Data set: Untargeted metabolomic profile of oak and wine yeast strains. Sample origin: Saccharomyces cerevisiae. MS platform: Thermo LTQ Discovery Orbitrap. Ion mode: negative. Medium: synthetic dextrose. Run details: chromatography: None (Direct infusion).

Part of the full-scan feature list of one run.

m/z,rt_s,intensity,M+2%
348.826,22,5.2e4,-
278.853,22,3.9e4,-
236.862,22,3.2e5,-
192.994,22,2.6e5,-
173.105,22,2.3e5,-
157.064,22,2.1e5,-
115.017,22,1.5e5,-
196.963,22,6.3e4,-
188.903,22,4.6e4,-
336.818,22,4.3e4,-
241.217,22,3.5e4,-
330.864,22,2.8e4,-
93.035,23,6.7e4,-
150.948,23,5.9e4,-
235.041,23,4.8e4,-
321.609,23,2.9e4,-
94.981,24,3.1e6,-
76.970,24,1.0e6,-
220.888,24,8.3e5,-
160.950,24,2.7e5,-
116.960,24,2.1e5,-
182.932,24,1.7e5,-
276.854,24,1.6e5,-
320.844,24,1.4e5,-
222.886,24,1.2e5,-
358.800,24,8.8e4,-
318.901,24,8.0e4,-
195.087,24,7.0e4,-
238.860,24,6.0e4,-
308.928,24,4.7e4,-
147.068,24,4.2e4,-
317.025,24,3.8e4,-
262.879,24,3.0e4,-
254.875,25,1.8e5,-
198.906,25,7.3e4,-
154.916,25,5.0e4,-
485.779,25,4.5e4,-
308.837,25,4.1e4,-
288.876,25,3.3e4,-
96.985,25,2.4e4,-
129.093,25,2.2e4,-
159.007,25,1.3e5,-
270.849,25,7.6e4,-
250.907,26,4.3e4,-
252.961,26,3.0e4,-
699.530,26,4.7e4,-
247.054,26,2.6e4,-
342.826,27,1.8e5,-
344.824,27,4.2e4,-
256.873,27,3.6e4,-
132.937,28,5.1e4,-
381.232,28,4.4e4,-
680.404,28,3.6e4,-
76.963,28,3.3e4,-
317.161,28,2.9e4,-
354.832,29,6.5e4,-
196.953,29,3.2e4,-
260.880,29,2.7e5,-
311.296,30,4.3e4,-
262.879,30,4.0e4,-
298.865,30,4.0e4,-
199.171,30,3.2e4,-
252.961,31,2.8e4,-
197.052,31,2.7e4,-
317.024,31,2.5e4,-
485.738,32,5.6e4,-
360.840,32,4.3e4,-
308.838,33,2.9e4,-
79.958,33,2.5e4,-
254.907,35,3.7e4,-
66.085,36,2.8e4,-
485.792,36,4.8e4,-
439.274,36,3.5e4,-
60.993,36,2.7e4,-
76.963,36,2.6e4,-
783.567,37,3.9e4,-
219.067,37,3.6e4,-
132.937,37,3.0e4,-
699.541,37,4.2e4,-
156.955,38,6.2e4,-
399.824,38,3.4e4,-
317.024,38,3.8e4,-
195.881,39,3.0e4,-
79.958,39,2.2e4,-
262.878,39,3.3e4,-
162.960,39,3.5e4,-
156.955,41,5.1e4,-
138.988,41,2.5e4,-
94.981,41,2.7e6,-
